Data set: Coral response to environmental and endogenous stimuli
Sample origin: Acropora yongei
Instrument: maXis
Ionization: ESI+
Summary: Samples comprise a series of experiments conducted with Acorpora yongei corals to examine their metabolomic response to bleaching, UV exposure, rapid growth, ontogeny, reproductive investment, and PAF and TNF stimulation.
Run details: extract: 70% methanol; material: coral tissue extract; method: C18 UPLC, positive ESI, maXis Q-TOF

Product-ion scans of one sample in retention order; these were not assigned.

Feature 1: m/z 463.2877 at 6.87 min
111.115	478
167.842	504
193.119	469
216.964	382
272.925	426
316.876	426
322.158	495
347.244	443
353.150	522
355.083	417
357.115	443
401.156	999
403.315	408
461.331	721

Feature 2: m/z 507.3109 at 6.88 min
174.134	705
183.132	635
192.081	682
291.155	623
299.021	729
309.225	576
360.172	670
376.259	999
408.242	623
414.803	670
421.224	588
446.297	647
473.195	623
505.305	588

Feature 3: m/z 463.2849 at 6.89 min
107.968	881
156.073	838
161.132	808
175.113	764
215.090	999
270.135	793
312.140	867
321.113	940
334.305	793
340.113	793
351.183	897
404.315	779
405.292	970
447.214	779

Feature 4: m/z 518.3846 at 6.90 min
104.107	999
132.106	930
158.973	441
165.052	434
181.086	448
193.085	523
267.124	358
269.207	372
401.209	386
402.853	358
407.311	358
431.270	351
474.222	489
516.333	413

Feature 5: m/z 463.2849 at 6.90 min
155.107	518
208.110	546
256.913	527
277.147	601
289.013	610
321.203	610
337.165	527
338.852	583
349.163	601
378.956	610
401.169	518
405.298	999
406.303	934
461.309	740

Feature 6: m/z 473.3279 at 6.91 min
161.057	568
174.035	654
181.086	716
208.073	580
208.148	728
211.038	543
224.892	568
246.925	568
279.921	617
284.924	530
319.223	555
375.142	666
425.253	999
457.285	543

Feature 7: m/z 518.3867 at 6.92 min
104.108	999
105.113	211
132.099	162
223.093	175
251.140	211
252.147	171
291.227	204
325.145	227
340.855	191
408.874	181
416.276	191
447.291	175
452.817	218
463.539	165

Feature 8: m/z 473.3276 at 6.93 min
107.968	627
136.116	756
161.054	576
200.952	615
205.115	641
208.073	717
223.063	756
247.144	641
262.916	615
270.914	807
387.315	999
389.189	589
389.248	653
414.329	627

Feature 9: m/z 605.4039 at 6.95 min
123.039	604
151.073	814
153.056	703
163.109	629
200.964	777
247.204	604
264.962	728
285.132	616
317.195	678
383.221	777
403.276	876
412.832	666
461.844	666
492.864	999

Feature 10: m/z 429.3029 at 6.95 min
140.082	175
195.069	260
206.989	152
214.005	163
223.084	190
232.837	225
234.910	159
235.139	253
311.298	999
312.298	284
330.109	214
343.159	299
369.309	163
420.999	183

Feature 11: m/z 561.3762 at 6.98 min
158.968	999
176.068	808
197.044	764
203.142	838
219.069	838
275.136	764
278.105	779
288.925	852
300.938	764
311.156	779
319.223	823
331.202	779
408.991	794
491.323	764

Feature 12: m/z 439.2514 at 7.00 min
127.038	190
135.008	207
163.109	196
181.046	224
194.097	217
264.911	207
320.230	245
351.216	999
352.214	227
353.215	207
385.153	227
393.228	200
395.220	193
437.330	200

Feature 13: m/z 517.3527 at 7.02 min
149.028	802
171.003	741
185.014	832
226.010	999
252.097	953
306.885	953
326.022	726
344.196	741
345.290	832
355.876	666
378.851	666
387.233	847
429.347	832
430.188	908

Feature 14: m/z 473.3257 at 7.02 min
128.961	919
133.057	680
169.013	840
207.061	826
233.111	680
321.196	680
374.159	853
405.241	706
411.325	720
415.221	786
439.209	693
457.296	840
471.267	866
471.357	999

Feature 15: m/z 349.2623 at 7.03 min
111.115	203
123.086	146
124.123	154
126.076	125
133.105	151
168.059	172
171.120	125
179.143	999
180.142	115
221.106	133
233.871	180
251.162	172
286.893	130
293.156	138

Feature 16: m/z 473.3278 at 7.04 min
132.988	973
145.104	746
153.054	999
175.116	873
209.076	569
232.142	607
296.141	683
299.125	733
319.119	708
324.869	569
331.053	708
356.758	733
385.410	721
433.998	746

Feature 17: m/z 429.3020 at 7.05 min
162.921	902
189.010	870
191.037	773
213.883	838
226.953	773
243.060	677
253.055	773
270.835	999
311.280	950
341.152	709
349.269	709
357.112	693
414.281	773
427.258	773

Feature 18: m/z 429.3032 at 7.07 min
90.977	912
107.085	768
134.106	811
145.106	999
158.965	738
173.094	971
194.000	796
204.998	753
276.892	753
292.900	768
308.155	710
318.857	680
341.200	695
354.953	753

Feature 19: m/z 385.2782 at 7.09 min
103.038	787
137.060	529
151.152	506
198.097	764
226.900	717
229.036	717
231.107	588
244.925	564
266.874	635
317.185	635
324.324	999
325.329	623
332.911	494
355.212	529

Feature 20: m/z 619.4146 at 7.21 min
70.099	521
184.068	468
281.131	510
293.136	457
295.119	999
321.171	542
349.195	521
361.261	563
415.148	436
497.226	478
550.200	510
559.293	478
582.747	574
601.380	468

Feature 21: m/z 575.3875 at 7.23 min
107.968	696
137.060	848
200.958	696
247.157	711
304.935	711
305.213	681
349.194	788
371.170	788
387.993	999
482.816	802
486.821	863
497.359	878
506.978	817
572.301	817

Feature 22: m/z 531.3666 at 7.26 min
206.900	703
213.086	691
221.112	999
233.959	543
245.040	543
278.181	703
349.168	653
363.848	703
392.892	641
465.289	629
465.830	629
471.837	543
475.840	641
529.402	580

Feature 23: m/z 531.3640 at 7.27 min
154.955	841
247.204	806
259.045	912
291.111	982
345.230	982
366.926	999
374.841	806
434.865	824
461.314	929
465.324	859
473.319	824
474.088	806
487.361	912
496.818	824

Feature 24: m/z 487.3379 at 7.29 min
107.968	821
176.110	757
193.081	757
207.207	789
211.127	806
229.150	838
241.127	918
315.122	757
317.210	725
341.171	999
383.136	773
404.788	709
414.872	886
485.299	773

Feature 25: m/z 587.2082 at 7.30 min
138.062	645
186.134	729
259.036	458
267.118	583
315.002	469
361.174	469
405.967	458
425.902	469
442.309	479
455.227	666
511.214	999
526.280	520
527.201	469
543.231	531

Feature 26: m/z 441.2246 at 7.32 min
106.949	714
183.098	771
189.130	628
265.128	742
266.903	642
269.870	771
291.159	828
327.133	999
329.170	871
329.202	742
345.837	642
379.238	657
380.255	628
439.267	814

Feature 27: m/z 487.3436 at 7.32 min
143.073	694
154.975	662
158.967	505
226.951	704
261.073	652
269.093	547
287.081	568
287.118	515
366.873	673
367.200	999
383.163	683
417.235	526
485.250	610
485.338	568

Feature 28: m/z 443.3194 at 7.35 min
123.046	999
125.094	854
140.955	749
149.025	854
179.995	749
305.273	723
312.287	762
317.132	880
355.748	723
356.221	696
366.842	789
383.245	894
388.860	907
435.965	972

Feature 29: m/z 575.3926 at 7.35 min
99.047	812
221.121	765
237.946	999
277.174	858
303.121	952
349.194	906
352.863	874
362.857	827
367.205	984
371.082	999
399.862	812
460.267	936
470.166	812
518.315	749

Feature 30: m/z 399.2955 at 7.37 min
107.964	727
109.102	893
119.983	500
132.983	999
137.111	757
171.005	848
178.987	712
189.919	757
260.932	893
265.183	636
283.260	560
301.093	515
315.192	636
316.150	832

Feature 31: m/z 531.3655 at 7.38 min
159.002	806
166.091	999
191.103	693
211.095	806
221.079	757
226.953	741
237.111	822
254.208	709
260.909	822
299.063	886
310.833	725
362.244	982
460.314	693
489.318	822

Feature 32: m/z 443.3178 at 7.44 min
107.968	777
138.045	983
148.082	635
221.080	999
226.950	904
274.124	618
280.914	635
309.127	650
313.122	762
317.178	635
340.910	762
371.194	841
385.152	889
419.091	762

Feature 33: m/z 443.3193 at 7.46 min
190.023	500
221.056	618
235.130	690
244.113	999
250.047	654
275.093	678
277.167	714
279.178	571
305.175	476
310.855	440
329.191	666
354.881	583
385.195	488
423.122	404

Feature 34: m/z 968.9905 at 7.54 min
333.273	135
335.223	123
337.108	391
631.454	145
653.344	999
653.840	249
654.349	453
654.861	217
655.347	251
835.226	128
845.726	128
847.701	160
891.472	143
923.062	138

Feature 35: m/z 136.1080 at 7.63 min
91.054	89
101.950	93
106.065	280
117.069	143
120.079	269
121.087	999
122.089	137
131.046	61
133.981	207
134.095	232

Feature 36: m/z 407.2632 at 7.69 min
174.929	146
221.038	151
221.115	122
239.077	115
239.098	151
240.192	115
247.207	136
281.168	349
283.176	127
292.890	127
295.155	999
296.152	153
303.082	131
405.245	122

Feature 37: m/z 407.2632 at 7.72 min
95.090	228
149.025	228
159.083	221
169.050	382
193.128	198
203.062	180
211.089	191
257.245	228
281.175	745
283.190	195
295.149	999
296.151	337
307.111	187
349.280	213

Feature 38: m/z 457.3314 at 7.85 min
130.019	999
147.120	867
149.098	911
167.101	911
221.112	661
225.107	749
237.111	956
290.188	632
305.868	985
355.170	749
384.301	602
403.272	794
415.229	691
441.284	749

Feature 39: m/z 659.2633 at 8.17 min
107.966	812
135.004	827
176.068	702
216.927	999
217.951	702
252.868	952
253.144	890
263.197	733
267.111	702
303.228	687
316.193	812
498.771	952
503.324	999
544.802	905

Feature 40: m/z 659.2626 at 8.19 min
135.001	848
162.939	848
209.071	999
226.951	829
270.978	961
277.181	886
295.105	773
371.029	867
379.181	773
382.159	848
521.865	773
575.267	810
613.323	886
655.535	905

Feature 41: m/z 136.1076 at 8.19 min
91.055	107
92.054	177
93.075	110
94.856	46
104.056	134
106.065	414
116.927	118
119.076	107
120.083	999
121.087	873
122.092	113
134.098	336

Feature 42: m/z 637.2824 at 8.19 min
158.966	180
226.949	565
294.954	159
295.106	151
383.830	151
388.841	151
393.085	275
394.101	258
469.799	153
485.137	171
525.180	527
581.244	999
582.242	266
583.248	243

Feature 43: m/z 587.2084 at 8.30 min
231.100	388
237.093	440
271.140	368
301.212	401
387.280	421
455.228	637
483.210	749
488.359	388
511.206	763
512.214	394
527.200	835
543.238	999
544.231	677
545.257	394

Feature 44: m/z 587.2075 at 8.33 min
296.196	291
301.211	308
302.214	400
481.208	348
483.200	337
500.218	320
509.195	463
512.209	497
527.211	794
529.233	428
543.238	999
545.237	314
584.877	308
585.325	337

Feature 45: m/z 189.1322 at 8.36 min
91.051	109
107.089	115
118.967	160
134.096	999
135.099	154
149.123	182
160.114	90
162.109	174
162.129	143
174.114	48
175.118	140

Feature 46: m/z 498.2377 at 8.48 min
127.040	186
158.966	159
170.992	141
226.952	999
298.097	139
361.658	139
363.113	174
370.813	159
397.165	150
426.242	144
443.230	141
450.292	150
461.288	150
482.208	141

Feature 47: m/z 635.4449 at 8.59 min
121.104	147
129.072	163
161.131	159
179.155	145
195.116	147
199.150	147
226.954	999
243.941	143
249.160	228
257.148	140
277.097	140
293.233	152
333.241	500
617.454	145

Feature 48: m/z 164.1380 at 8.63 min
94.076	151
106.066	157
107.072	172
117.054	172
120.079	603
121.091	128
132.086	189
134.096	597
135.105	999
136.113	181
147.086	117
148.072	157
148.114	437
149.119	192

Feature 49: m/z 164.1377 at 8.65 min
107.072	84
115.062	91
120.083	133
121.078	119
124.079	98
134.098	317
135.104	999
146.100	144
148.112	219
149.121	259
150.123	112

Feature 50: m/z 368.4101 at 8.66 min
121.098	739
170.002	623
175.184	415
213.043	493
256.275	675
307.177	843
324.326	999
366.160	441

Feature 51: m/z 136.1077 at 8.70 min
94.061	65
104.048	56
105.070	87
106.063	86
107.079	94
108.076	76
118.068	76
120.080	445
121.090	999
122.093	137
134.097	226

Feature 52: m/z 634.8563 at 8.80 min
96.923	140
135.006	158
158.962	140
226.952	999
278.182	237
278.936	146
294.951	190
296.950	181
362.928	278
407.330	149
420.889	164
430.916	219
497.181	140
598.411	161

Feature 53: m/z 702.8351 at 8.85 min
158.967	354
218.922	130
226.951	999
227.955	171
294.936	322
341.153	136
362.851	183
362.943	177
363.860	231
430.948	199
433.857	133
565.139	152
672.942	177
700.619	205

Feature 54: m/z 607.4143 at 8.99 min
129.054	286
135.119	244
173.136	352
175.116	225
200.951	999
213.159	244
241.189	253
265.959	413
337.161	258
338.174	225
393.196	235
398.228	225
407.230	267
543.757	253

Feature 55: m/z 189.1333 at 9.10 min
93.075	65
94.095	151
100.955	167
118.969	105
134.096	999
134.117	49
135.094	132
148.119	159
149.122	810
158.092	76
160.108	100
161.117	108
163.124	86

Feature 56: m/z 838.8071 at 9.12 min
158.967	205
200.955	354
226.959	487
268.959	171
294.932	243
359.274	192
362.926	999
430.910	640
431.262	179
431.915	188
498.898	192
634.880	213
821.617	188
835.722	209

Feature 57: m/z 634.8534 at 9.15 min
130.971	99
133.104	113
143.085	108
157.103	97
158.962	155
202.170	128
226.953	999
227.965	102
294.944	97
305.134	109
309.019	101
359.262	113
373.193	109
484.260	109

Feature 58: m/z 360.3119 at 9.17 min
112.956	851
158.965	888
193.078	851
193.928	999
226.959	906

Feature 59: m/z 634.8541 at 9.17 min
129.065	159
155.074	159
158.967	266
184.892	157
185.136	165
200.160	178
226.952	999
227.961	239
239.181	157
253.149	154
267.212	199
355.860	186
364.300	197
425.248	220

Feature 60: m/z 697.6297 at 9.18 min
158.962	81
226.947	192
294.950	81
319.215	83
329.158	88
354.914	93
360.323	999
361.328	266
362.325	119
364.144	98
378.974	104
404.912	86
421.918	91
553.538	141

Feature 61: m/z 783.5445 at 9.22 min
158.960	44
226.951	52
301.134	43
362.923	64
393.299	999
394.302	209
395.299	92
413.267	492
414.270	123
415.268	76
447.913	53

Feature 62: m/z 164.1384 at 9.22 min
105.070	163
107.071	127
118.053	142
120.081	176
121.085	300
122.092	116
134.099	660
135.104	999
135.135	116
136.108	210
148.115	243
149.115	274
149.149	67
150.121	145

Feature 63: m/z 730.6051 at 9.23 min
158.970	158
226.950	340
305.210	116
306.899	130
338.097	123
349.168	121
360.119	125
371.185	116
387.895	136
389.857	134
392.881	119
393.299	999
394.306	178
413.277	138

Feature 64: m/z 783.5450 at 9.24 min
158.962	54
216.929	55
226.957	83
309.165	55
393.297	999
394.301	392
395.307	123
396.873	54
413.264	849
414.021	62
414.271	123
549.359	54
737.724	53
748.820	57

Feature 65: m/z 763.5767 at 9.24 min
197.981	63
200.955	107
226.952	153
293.217	58
391.253	56
393.240	57
393.297	999
393.919	57
394.302	422
395.307	75
464.302	66
491.173	52
558.535	63
611.893	57

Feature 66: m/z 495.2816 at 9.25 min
158.962	999
171.091	313
172.116	247
226.950	614
252.046	126
289.033	253
289.900	379
294.947	241
350.918	403
379.246	193
435.861	126
479.354	217

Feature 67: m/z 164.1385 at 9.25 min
106.064	92
119.072	66
120.082	132
121.091	96
122.100	48
134.097	320
135.105	999
135.128	83
136.827	62
146.098	71
148.111	114
149.120	153

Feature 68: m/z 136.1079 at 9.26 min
91.054	65
93.052	49
105.059	48
106.065	156
107.072	46
118.064	45
119.070	67
119.931	60
120.081	313
121.089	999
122.086	124
132.085	51
134.099	167

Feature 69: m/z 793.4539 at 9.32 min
158.965	527
226.955	999
233.153	263
318.860	344
336.928	290
337.271	274
337.933	381
365.000	295
381.284	279
396.138	295
409.100	301
521.883	317
736.855	269
744.850	274

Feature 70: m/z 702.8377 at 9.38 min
129.989	79
158.962	150
226.952	999
294.941	145
298.227	85
362.927	244
364.931	102
404.912	79
415.769	87
419.225	90
430.913	105
432.916	79
566.910	78
700.510	85

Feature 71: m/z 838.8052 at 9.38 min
158.965	170
218.100	133
226.952	504
362.931	275
430.911	999
431.919	141
435.895	130
435.961	139
498.900	167
498.958	139
566.796	127
702.789	125
750.826	125
751.496	147

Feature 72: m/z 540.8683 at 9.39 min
133.983	123
135.000	157
150.128	107
182.089	147
197.976	186
200.955	999
201.955	123
226.955	160
249.182	144
267.850	118
280.894	170
381.179	129
428.287	134
506.866	168

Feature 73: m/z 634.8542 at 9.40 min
153.054	89
158.963	168
204.104	87
226.953	999
227.957	80
249.908	94
263.132	82
277.190	84
288.969	87
290.188	85
297.173	95
359.273	84
362.921	155
631.333	100

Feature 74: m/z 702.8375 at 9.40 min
123.048	149
158.963	106
200.958	112
226.953	999
272.926	100
294.948	168
295.946	104
362.923	325
430.916	126
433.235	116
438.349	108
441.856	122
519.825	110
700.218	110

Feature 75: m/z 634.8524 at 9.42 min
158.964	212
174.952	74
203.026	82
226.952	999
233.111	89
277.185	89
292.199	89
294.939	140
362.928	171
413.265	90
447.291	77
505.859	78
601.370	80
632.855	75

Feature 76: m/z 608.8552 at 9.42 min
123.039	131
135.004	143
137.132	126
200.954	999
202.955	141
226.953	310
277.180	138
278.149	136
289.260	169
292.869	143
336.927	134
337.073	129
576.379	143
606.883	141

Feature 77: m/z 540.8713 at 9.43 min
129.985	189
135.007	189
158.966	165
200.952	999
226.962	140
230.922	183
268.952	150
296.165	241
336.928	269
339.258	171
393.149	162
460.775	232
538.535	150
539.267	147

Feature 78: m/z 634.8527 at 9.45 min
126.038	92
135.004	92
158.964	520
226.953	999
253.137	108
294.944	158
315.900	100
343.130	91
352.886	91
362.934	91
365.305	107
393.221	95
458.242	113
632.290	92

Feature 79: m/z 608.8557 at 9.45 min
132.981	108
158.966	94
200.953	999
202.958	141
206.049	100
226.955	123
242.942	106
243.936	90
347.178	100
381.292	111
442.883	98
515.886	94
560.810	96
606.878	129

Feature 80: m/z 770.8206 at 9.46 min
158.962	145
174.937	148
226.952	514
292.965	120
294.937	382
335.005	127
362.929	999
363.936	122
378.921	141
413.277	155
430.870	155
430.917	474
682.845	138
770.830	134

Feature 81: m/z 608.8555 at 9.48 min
133.089	111
135.001	111
158.962	94
196.074	100
200.954	999
201.961	113
226.956	115
230.931	109
268.943	117
287.935	102
314.183	98
380.239	126
439.384	96
573.845	128

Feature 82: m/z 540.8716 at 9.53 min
130.994	96
135.002	79
150.126	117
153.019	100
158.965	103
159.970	86
200.954	999
226.953	106
243.945	77
318.214	93
325.138	81
341.848	89
484.391	98
539.292	124

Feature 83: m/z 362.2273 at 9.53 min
90.974	677
158.963	999
159.965	314
200.964	596
226.947	314
237.176	274
263.129	354

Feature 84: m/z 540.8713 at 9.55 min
116.076	166
135.003	456
158.964	170
181.078	204
200.953	999
219.125	154
264.904	179
265.968	157
267.889	204
280.160	151
336.927	280
338.123	192
524.796	166
538.355	185

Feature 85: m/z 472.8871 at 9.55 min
132.992	157
135.003	170
148.116	148
158.961	250
177.051	154
181.086	154
195.069	130
200.952	999
201.966	139
226.953	139
229.051	204
240.078	120
307.104	210
471.317	160

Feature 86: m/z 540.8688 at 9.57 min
155.062	97
158.967	321
187.080	115
200.953	999
226.899	111
226.949	102
237.114	133
252.873	109
260.893	104
270.982	104
282.278	126
339.167	113
390.852	104
479.263	109

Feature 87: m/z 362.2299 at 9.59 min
158.963	999
159.073	169
193.084	267
201.133	224
218.872	273
226.953	311
226.980	213
227.029	213
230.061	246
270.256	240
305.214	229
337.055	289
346.270	224
360.187	202

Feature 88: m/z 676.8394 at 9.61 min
123.039	153
158.965	254
200.952	999
226.956	360
268.938	295
270.976	336
294.951	148
317.096	140
327.914	137
336.928	494
337.848	145
529.393	137
571.497	145
585.521	142

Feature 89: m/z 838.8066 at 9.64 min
132.983	160
135.003	145
176.948	168
207.112	142
221.150	145
226.951	799
294.941	177
362.924	828
430.913	999
498.895	163
566.852	145
730.336	157
772.519	163
798.646	186

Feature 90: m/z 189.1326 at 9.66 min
118.965	129
119.970	99
122.094	111
132.962	114
134.097	993
135.098	111
136.108	96
148.113	150
149.120	999
150.124	220
159.091	156
161.114	129
173.106	153
174.120	178

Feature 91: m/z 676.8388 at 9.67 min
129.987	103
200.952	999
226.955	401
266.139	101
270.981	204
321.205	124
336.924	346
338.993	99
405.853	134
407.289	115
407.872	107
446.982	126
495.216	107
616.459	120
